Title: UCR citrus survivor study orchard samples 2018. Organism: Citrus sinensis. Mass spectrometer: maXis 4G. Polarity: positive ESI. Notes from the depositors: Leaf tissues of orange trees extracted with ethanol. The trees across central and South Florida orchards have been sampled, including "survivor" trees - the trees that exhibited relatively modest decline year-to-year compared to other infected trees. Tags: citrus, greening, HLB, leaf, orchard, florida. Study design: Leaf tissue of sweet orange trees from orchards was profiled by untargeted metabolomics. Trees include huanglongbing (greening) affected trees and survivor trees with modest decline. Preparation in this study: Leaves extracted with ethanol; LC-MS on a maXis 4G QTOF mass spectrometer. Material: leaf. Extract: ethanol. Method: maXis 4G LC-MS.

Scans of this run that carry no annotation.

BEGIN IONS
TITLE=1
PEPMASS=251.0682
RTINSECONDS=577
120.084 13
123.041 6
151.054 10
166.086 9
166.127 12
181.088 20
185.053 10
193.050 9
193.086 9
195.055 7
195.097 8
196.075 9
196.109 15
201.136 9
202.068 6
202.139 9
205.080 8
205.135 12
208.108 8
215.085 10
218.072 9
219.148 22
220.112 21
230.996 9
234.124 18
235.089 7
235.137 12
251.067 100
END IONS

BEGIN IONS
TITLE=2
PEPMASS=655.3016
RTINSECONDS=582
121.029 5
166.050 2
203.070 5
233.083 16
234.082 5
275.091 10
381.204 4
412.247 7
427.131 2
427.224 100
428.228 41
429.230 5
459.216 2
653.336 2
END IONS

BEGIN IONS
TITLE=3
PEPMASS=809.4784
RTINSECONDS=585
131.048 4
135.118 4
163.148 11
175.040 3
189.055 46
190.059 5
199.038 3
203.070 10
215.070 5
229.085 7
243.101 10
255.102 47
256.106 8
257.116 3
267.102 3
269.118 18
281.118 6
283.131 4
293.119 4
311.164 3
323.165 3
403.189 13
404.194 4
405.243 100
406.246 28
407.251 4
427.226 17
428.229 6
END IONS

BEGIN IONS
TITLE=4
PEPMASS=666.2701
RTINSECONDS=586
189.055 4
228.065 4
254.120 16
255.067 4
255.104 7
256.057 6
257.075 8
259.097 23
265.080 5
273.066 5
286.070 5
287.077 4
288.088 32
289.088 5
298.069 5
300.088 6
313.143 8
326.139 27
327.141 7
345.241 19
346.244 5
354.134 37
355.137 7
405.242 4
427.225 14
598.208 10
599.209 4
666.269 100
END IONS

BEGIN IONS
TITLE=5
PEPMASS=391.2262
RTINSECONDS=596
81.068 3
123.083 2
141.071 2
163.148 2
173.061 4
175.045 4
176.048 3
186.067 4
187.040 10
189.059 2
211.075 6
213.054 9
214.062 8
215.068 5
229.086 100
230.088 20
231.092 3
243.105 2
311.173 2
349.190 3
389.209 6
391.228 66
END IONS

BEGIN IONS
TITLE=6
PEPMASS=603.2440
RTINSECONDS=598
81.031 4
125.057 3
159.119 2
161.132 3
162.134 2
173.094 3
182.035 3
189.055 2
217.088 2
227.032 40
228.034 6
243.170 9
250.163 3
265.084 7
266.093 3
281.095 3
297.072 5
335.237 2
338.103 4
345.242 10
346.247 5
379.266 6
395.259 3
501.254 2
513.228 2
541.288 2
601.350 4
603.244 100
END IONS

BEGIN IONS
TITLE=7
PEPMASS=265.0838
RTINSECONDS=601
81.067 41
97.032 59
107.085 55
128.059 36
141.019 41
160.040 59
161.130 47
165.092 38
167.978 100
177.046 62
195.057 45
199.004 67
199.056 57
203.067 33
212.142 72
218.014 47
218.069 52
222.128 38
240.114 53
250.117 53
257.268 53
END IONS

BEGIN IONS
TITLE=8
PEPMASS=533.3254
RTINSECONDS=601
131.087 7
145.102 10
152.112 6
173.095 6
181.091 13
199.127 7
201.055 18
203.031 8
203.181 18
215.069 16
216.037 8
217.049 12
229.086 30
241.086 8
243.186 9
245.080 11
250.158 17
251.174 7
252.176 27
255.104 12
257.081 16
300.091 7
313.145 100
314.143 15
511.187 8
531.198 9
531.309 9
533.331 79
END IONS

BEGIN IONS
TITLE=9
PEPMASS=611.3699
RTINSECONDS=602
121.034 5
159.122 3
166.160 2
183.076 2
189.054 6
203.036 3
229.091 6
239.070 3
245.082 5
257.082 6
258.142 3
313.146 5
349.143 3
362.227 3
384.205 3
396.254 5
424.257 3
467.294 5
484.286 5
484.793 3
524.841 3
540.817 4
541.321 4
563.346 2
589.354 3
597.375 6
608.397 3
611.370 100
END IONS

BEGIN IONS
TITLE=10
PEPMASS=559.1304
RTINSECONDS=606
207.033 1
208.032 1
209.031 1
223.063 1
225.061 2
226.045 1
227.045 1
260.042 1
283.047 1
285.014 1
287.011 1
288.031 3
289.034 1
299.071 1
301.054 1
309.063 1
356.076 1
357.069 2
358.069 1
371.104 1
372.100 1
373.099 4
374.096 1
556.221 1
556.281 4
557.280 2
557.384 2
559.131 100
END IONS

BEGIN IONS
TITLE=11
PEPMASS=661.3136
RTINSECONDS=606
265.084 4
266.085 1
351.157 18
352.159 4
419.220 43
420.173 1
420.223 13
421.231 2
659.293 2
661.314 100
END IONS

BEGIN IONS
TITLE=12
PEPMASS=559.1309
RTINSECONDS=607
119.084 4
149.134 3
239.089 3
245.112 4
252.958 3
256.055 4
278.169 4
281.078 5
281.133 6
283.044 6
288.027 7
293.166 3
313.139 4
316.067 3
321.249 4
331.223 4
339.105 3
357.069 3
373.107 3
383.143 3
383.219 3
556.245 4
556.271 4
557.161 3
557.282 9
557.380 8
557.440 4
559.132 100
END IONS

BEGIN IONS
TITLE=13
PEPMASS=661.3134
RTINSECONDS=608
259.097 3
265.083 5
351.156 22
352.158 6
417.207 2
419.219 66
420.222 17
421.226 2
659.297 2
661.314 100
END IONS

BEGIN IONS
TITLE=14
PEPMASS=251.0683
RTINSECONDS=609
105.032 10
117.071 5
119.084 6
137.095 7
166.084 6
167.055 9
168.011 7
170.994 5
171.079 7
173.095 7
180.080 5
181.088 12
193.080 6
194.066 10
195.064 7
196.069 5
196.114 13
245.104 4
251.070 100
END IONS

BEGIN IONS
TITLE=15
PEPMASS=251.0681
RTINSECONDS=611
81.066 10
105.034 23
106.929 6
138.930 14
161.087 8
186.043 12
197.068 5
216.149 9
234.125 10
241.070 4
251.071 100
END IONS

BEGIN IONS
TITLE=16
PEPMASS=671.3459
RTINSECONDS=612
80.021 16
109.100 18
121.027 21
125.058 18
126.059 16
159.118 23
171.137 19
175.073 18
179.088 16
201.168 18
233.116 16
243.171 54
256.093 35
265.084 55
276.100 42
277.149 16
345.238 62
346.244 65
347.242 25
349.141 36
427.236 35
428.236 30
491.721 20
509.197 28
510.207 19
669.323 38
669.444 18
671.340 100
END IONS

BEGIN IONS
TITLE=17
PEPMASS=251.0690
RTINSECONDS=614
95.084 8
106.868 6
131.076 6
141.065 7
159.042 9
166.984 4
168.075 8
184.037 10
184.120 8
189.981 14
190.008 7
193.085 7
195.063 15
196.069 6
205.184 9
213.144 7
215.153 7
220.140 11
229.041 7
229.096 7
237.078 11
238.081 12
238.949 6
248.155 7
251.070 100
END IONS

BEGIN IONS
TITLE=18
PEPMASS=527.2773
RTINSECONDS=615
105.071 1
119.084 1
131.050 1
133.100 1
161.133 6
162.137 1
175.146 1
189.053 2
243.104 1
255.103 1
265.080 1
365.136 7
366.139 3
425.209 14
426.213 5
427.215 1
527.278 100
END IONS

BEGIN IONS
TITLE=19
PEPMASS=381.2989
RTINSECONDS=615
117.091 3
121.028 31
177.091 4
187.041 7
193.102 4
201.055 4
201.088 5
215.035 9
227.074 5
229.048 5
229.090 4
241.054 4
242.057 4
255.098 5
257.080 20
259.099 6
266.247 4
269.082 6
271.097 17
311.164 5
313.144 100
314.150 14
315.139 4
325.151 7
326.147 4
359.243 4
379.247 5
381.300 71
END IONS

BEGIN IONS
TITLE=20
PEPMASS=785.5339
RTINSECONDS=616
229.083 2
254.123 2
265.082 13
381.298 14
382.302 3
383.221 3
396.247 2
427.224 100
428.229 31
429.233 6
END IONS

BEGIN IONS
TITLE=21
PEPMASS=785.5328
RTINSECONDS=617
121.029 5
134.058 3
145.088 3
159.118 7
161.131 4
166.049 5
203.067 3
217.121 5
253.090 4
254.096 3
265.082 18
266.071 4
267.060 5
285.113 5
325.142 5
359.248 4
369.209 3
381.299 5
396.253 17
397.254 3
427.224 100
428.227 30
429.229 3
531.289 3
545.306 5
679.413 3
782.405 4
783.469 4
END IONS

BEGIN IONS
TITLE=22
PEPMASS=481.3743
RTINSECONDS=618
95.086 1
119.085 2
132.058 1
189.053 4
203.076 2
229.083 1
243.109 1
251.032 3
251.070 45
251.282 1
252.073 4
255.098 2
261.181 3
269.080 11
278.134 1
292.094 1
355.264 1
355.285 1
399.107 2
419.238 1
463.353 3
464.359 1
475.277 1
478.337 2
479.237 2
479.353 9
479.513 1
481.373 100
END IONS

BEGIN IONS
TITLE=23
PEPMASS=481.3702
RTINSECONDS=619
97.065 2
107.084 1
125.096 2
131.049 6
189.057 8
190.062 1
201.055 3
203.070 2
213.054 2
243.099 3
251.066 40
252.075 10
261.176 2
269.077 4
270.083 1
283.107 1
286.976 2
287.023 2
295.156 1
313.296 2
324.080 2
337.275 2
354.314 2
435.260 2
463.354 2
478.341 2
479.353 8
481.368 100
END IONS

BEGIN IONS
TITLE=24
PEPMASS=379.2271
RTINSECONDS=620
121.028 100
122.032 12
131.048 3
143.080 3
161.133 3
173.054 3
177.021 3
203.033 4
205.086 4
213.055 3
215.034 5
215.066 7
215.113 4
218.061 3
229.054 7
229.081 4
257.085 14
271.099 10
297.130 3
311.165 36
312.131 3
312.161 4
313.145 65
314.154 7
317.997 3
325.137 3
371.103 4
377.328 3
END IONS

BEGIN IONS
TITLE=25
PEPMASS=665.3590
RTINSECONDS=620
81.031 3
105.033 32
121.028 3
125.061 3
243.173 7
254.118 100
255.121 27
256.096 3
265.083 8
267.063 3
313.138 5
345.243 24
346.241 3
412.247 2
500.166 3
501.174 3
507.179 21
508.178 7
662.314 6
663.306 5
663.456 2
665.360 3
END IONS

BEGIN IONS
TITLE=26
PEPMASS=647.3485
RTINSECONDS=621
81.070 4
105.034 35
133.102 3
137.022 2
189.057 6
229.084 3
243.102 4
254.084 4
254.118 100
255.124 16
265.086 15
267.055 5
269.079 3
284.054 5
310.072 5
310.109 15
311.102 4
312.136 3
334.116 3
338.102 24
339.108 6
340.118 12
341.120 4
394.239 4
396.249 4
403.190 5
485.192 3
645.277 4
END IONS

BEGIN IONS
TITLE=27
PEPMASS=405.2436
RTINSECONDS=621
119.084 1
161.135 1
163.149 1
183.081 1
185.065 1
187.040 1
189.054 3
197.060 3
199.073 2
201.054 1
203.074 1
211.076 4
212.045 1
213.054 3
215.070 1
227.071 11
228.076 3
229.092 1
243.102 40
244.105 9
255.101 1
269.118 2
281.118 2
357.187 2
373.218 3
403.184 1
403.251 2
405.243 100
END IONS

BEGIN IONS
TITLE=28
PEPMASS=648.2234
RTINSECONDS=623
105.033 13
175.041 5
189.055 20
201.053 9
227.066 6
229.087 6
237.113 6
243.075 6
243.104 28
245.117 13
254.118 29
281.065 5
282.077 7
283.136 6
309.114 9
310.066 7
310.107 34
311.133 7
325.091 11
337.274 7
338.103 58
339.104 15
340.118 35
341.126 11
405.242 59
406.245 19
606.288 5
648.222 100
END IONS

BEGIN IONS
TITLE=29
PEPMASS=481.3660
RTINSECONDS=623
107.088 3
126.101 2
129.913 1
136.044 2
157.097 1
189.055 14
191.108 2
201.166 2
203.069 2
213.052 2
213.124 1
226.178 3
240.151 1
251.068 46
252.070 6
254.117 1
261.181 7
262.189 3
269.082 5
276.171 1
283.024 2
293.225 2
377.107 2
465.199 3
476.701 2
478.320 1
479.350 10
481.365 100
END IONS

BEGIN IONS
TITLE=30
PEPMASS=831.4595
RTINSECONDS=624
150.053 4
161.134 4
166.049 6
181.088 2
193.107 3
203.070 2
217.119 5
233.115 3
243.101 2
255.103 3
267.060 2
271.126 3
394.239 2
396.256 6
405.198 3
405.245 5
406.245 3
427.225 100
428.230 31
429.229 4
445.237 18
446.235 10
526.151 6
575.509 9
592.200 4
780.246 5
827.443 2
829.445 3
END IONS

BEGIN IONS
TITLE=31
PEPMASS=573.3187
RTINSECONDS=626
81.032 13
81.072 4
107.084 6
109.100 7
121.101 6
125.057 20
143.066 5
147.119 4
161.133 5
166.048 5
217.121 15
243.172 35
244.182 4
251.067 4
297.108 5
327.161 4
345.242 100
346.246 10
347.249 4
354.137 8
394.237 5
397.276 4
412.253 7
471.250 5
570.361 4
571.262 8
571.356 7
573.317 14
END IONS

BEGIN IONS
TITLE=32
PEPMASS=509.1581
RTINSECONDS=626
81.070 12
173.089 9
181.092 9
200.158 8
203.142 9
215.069 8
215.114 11
223.189 9
229.091 10
233.153 8
235.096 8
251.068 45
264.124 9
265.086 50
265.176 8
266.090 13
267.059 8
269.081 11
280.132 14
281.079 69
332.202 8
336.229 9
337.029 8
344.182 9
453.099 9
506.293 10
507.183 100
507.320 16
END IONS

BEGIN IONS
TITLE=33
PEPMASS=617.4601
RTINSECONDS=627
91.055 3
121.028 4
121.102 4
166.055 3
181.058 3
185.027 3
195.077 3
201.160 3
215.113 3
217.128 3
245.071 3
269.141 4
270.070 3
293.135 2
303.026 4
315.167 2
340.131 3
352.190 3
387.067 3
388.206 3
456.200 3
550.222 3
614.280 3
615.287 3
615.361 3
615.408 4
615.459 3
617.458 100
END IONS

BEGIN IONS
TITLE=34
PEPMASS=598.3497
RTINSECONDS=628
121.028 5
144.091 6
157.097 5
159.115 7
161.135 11
243.164 10
251.067 7
254.120 5
259.162 5
268.160 5
273.073 7
276.099 5
281.081 9
286.072 5
294.115 5
295.156 6
345.242 6
351.114 6
493.161 7
496.229 5
496.282 76
497.284 35
498.292 5
595.317 6
595.354 9
595.398 5
596.362 10
598.349 100
END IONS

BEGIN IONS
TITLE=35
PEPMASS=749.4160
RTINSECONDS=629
105.034 19
254.118 100
255.122 19
256.120 2
496.316 5
497.315 3
749.411 4
END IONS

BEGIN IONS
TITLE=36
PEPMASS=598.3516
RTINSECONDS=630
105.033 3
121.100 3
125.058 3
173.134 2
185.066 4
201.089 3
203.182 4
226.018 2
229.918 2
243.121 3
243.170 3
248.059 3
267.061 3
277.108 2
292.095 3
294.111 14
295.116 3
304.940 2
311.201 2
313.145 2
334.141 3
345.246 3
496.282 100
497.287 32
498.293 3
595.285 2
595.395 3
598.351 69
END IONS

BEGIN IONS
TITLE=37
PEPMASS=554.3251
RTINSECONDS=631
121.030 18
128.061 18
158.100 13
159.068 14
161.137 25
166.044 14
218.121 17
225.071 18
229.084 15
231.108 14
233.115 14
239.130 14
267.053 26
276.101 41
289.180 47
310.111 19
311.120 18
327.158 42
335.128 24
338.102 38
339.113 17
343.229 15
361.232 17
511.259 15
551.280 17
551.362 19
552.289 20
554.326 100
END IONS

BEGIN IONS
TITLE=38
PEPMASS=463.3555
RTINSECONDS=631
89.059 1
123.044 1
125.057 1
142.940 1
145.106 1
151.077 1
154.076 1
159.117 1
161.136 1
175.107 1
177.089 1
196.090 1
206.949 1
209.082 1
224.091 1
247.025 1
253.096 1
279.186 1
281.078 1
302.100 1
303.052 1
323.153 1
362.090 1
379.321 1
397.357 1
461.209 1
461.367 2
463.356 100
END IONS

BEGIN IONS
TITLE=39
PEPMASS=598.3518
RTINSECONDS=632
117.071 7
119.088 4
121.104 6
133.102 5
159.118 6
161.135 14
185.061 6
194.123 4
215.146 10
223.902 4
249.043 6
292.090 7
294.114 6
313.141 5
326.168 4
345.233 5
351.152 6
493.341 7
496.280 100
497.290 22
497.348 5
498.293 6
510.145 5
595.163 5
595.271 7
595.397 10
596.394 12
598.354 86
END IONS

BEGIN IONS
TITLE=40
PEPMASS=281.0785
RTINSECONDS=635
80.947 14
82.072 18
97.102 17
115.074 13
119.084 17
139.091 14
167.145 16
179.966 7
212.199 13
223.094 13
225.044 17
225.107 17
236.128 11
250.135 9
256.871 17
258.076 19
265.244 18
266.258 9
275.159 14
279.124 17
281.082 100
END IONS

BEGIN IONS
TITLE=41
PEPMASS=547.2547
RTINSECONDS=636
109.068 3
123.039 3
131.085 3
152.063 3
156.087 3
157.101 3
161.128 4
167.087 4
174.051 3
181.066 4
185.051 4
189.054 5
201.089 3
211.077 10
214.045 6
225.051 3
230.040 7
241.040 6
242.099 5
258.034 11
273.010 3
273.058 100
274.064 17
275.057 7
290.076 3
449.804 3
545.319 3
547.256 7
END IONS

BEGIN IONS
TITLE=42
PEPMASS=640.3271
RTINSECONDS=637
81.069 4
119.086 2
121.029 21
121.104 2
122.032 2
150.054 15
161.134 6
163.149 9
166.050 100
167.053 6
175.039 11
187.039 9
203.071 53
204.074 6
206.155 3
229.081 2
234.113 5
245.081 3
328.194 9
329.192 4
396.253 89
397.256 38
398.252 4
637.355 4
638.273 2
638.348 2
640.328 80
END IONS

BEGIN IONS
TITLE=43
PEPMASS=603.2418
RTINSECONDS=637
81.032 2
81.069 2
95.088 2
119.085 3
147.119 2
180.078 3
217.118 3
227.037 2
237.054 3
243.171 6
265.085 3
267.064 100
268.068 10
269.069 2
280.068 2
313.049 12
314.051 2
338.125 2
345.241 7
346.242 5
363.030 5
535.341 2
601.239 5
603.238 13
END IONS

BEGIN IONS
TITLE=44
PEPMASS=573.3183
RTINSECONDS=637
81.030 18
125.057 17
143.063 5
161.134 8
166.048 6
193.124 5
217.122 11
228.078 5
243.170 26
244.177 14
251.064 7
253.111 6
261.180 8
289.181 6
327.155 10
345.242 100
346.246 19
349.140 16
360.225 6
367.188 5
394.243 5
410.236 8
412.254 12
554.390 5
570.253 7
570.360 15
571.229 5
571.356 8
END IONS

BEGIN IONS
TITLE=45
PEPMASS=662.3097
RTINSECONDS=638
121.027 7
125.059 5
163.072 4
188.030 7
199.000 4
212.007 11
213.014 4
228.137 13
251.066 6
256.096 6
258.079 3
265.082 8
268.073 8
345.060 7
345.238 8
397.239 3
416.107 6
419.247 6
432.106 9
433.111 5
484.175 5
500.169 63
501.169 13
502.174 4
507.173 3
594.260 5
659.443 5
662.310 100
END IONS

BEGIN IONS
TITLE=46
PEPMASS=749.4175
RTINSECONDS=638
95.045 2
105.034 41
123.041 2
159.118 2
161.133 3
166.049 2
175.107 2
185.131 2
196.112 2
197.126 2
243.101 3
254.118 100
255.067 2
255.122 14
256.130 3
257.077 2
371.189 2
382.670 2
436.191 2
496.313 2
497.326 3
575.495 3
586.333 2
746.340 3
747.494 4
749.427 3
END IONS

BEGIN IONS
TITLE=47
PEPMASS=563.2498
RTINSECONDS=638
131.051 11
133.102 8
142.069 13
145.064 8
187.039 20
189.054 25
213.055 8
227.075 9
229.043 6
243.098 7
245.130 6
247.040 18
255.066 10
257.081 7
258.093 7
275.031 7
289.053 100
290.057 29
291.051 16
311.301 6
313.152 12
326.144 6
381.213 14
382.216 8
560.125 6
560.353 10
560.394 6
563.248 6
END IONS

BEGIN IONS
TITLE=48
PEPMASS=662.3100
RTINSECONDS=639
121.029 8
121.107 4
163.144 3
184.014 9
188.031 4
198.997 8
200.107 5
203.070 4
212.009 11
213.017 4
217.121 5
228.137 18
229.088 3
246.147 4
251.067 6
256.095 10
265.083 5
273.067 5
288.087 6
339.115 3
345.236 9
419.231 4
432.109 18
484.184 7
500.169 48
501.171 23
660.434 5
662.311 100
END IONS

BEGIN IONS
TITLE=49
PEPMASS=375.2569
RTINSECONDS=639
83.087 2
89.007 4
115.019 2
137.097 2
143.016 100
143.160 2
144.023 3
161.027 4
161.135 2
162.903 3
180.118 3
189.007 2
189.060 20
190.058 3
191.052 3
207.076 4
258.095 2
329.217 13
334.131 2
337.161 3
346.127 2
354.217 3
355.193 2
END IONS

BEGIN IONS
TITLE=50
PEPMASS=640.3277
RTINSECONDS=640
121.029 10
150.054 10
151.064 2
161.131 4
163.148 5
166.050 67
167.054 5
175.039 7
187.040 3
203.071 33
204.073 4
206.154 3
234.114 7
328.189 8
329.194 2
396.255 100
397.254 29
398.257 6
637.354 3
640.326 73
END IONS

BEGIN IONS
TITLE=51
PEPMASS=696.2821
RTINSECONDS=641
85.065 8
129.074 7
161.136 7
169.124 20
171.125 7
187.070 7
199.113 16
242.046 10
243.100 7
245.083 8
268.061 10
284.058 37
285.060 14
298.073 13
322.107 17
324.086 30
338.107 17
339.109 26
340.121 12
396.249 24
397.257 15
458.124 17
486.112 10
496.306 34
497.307 10
560.149 18
561.154 9
696.284 100
END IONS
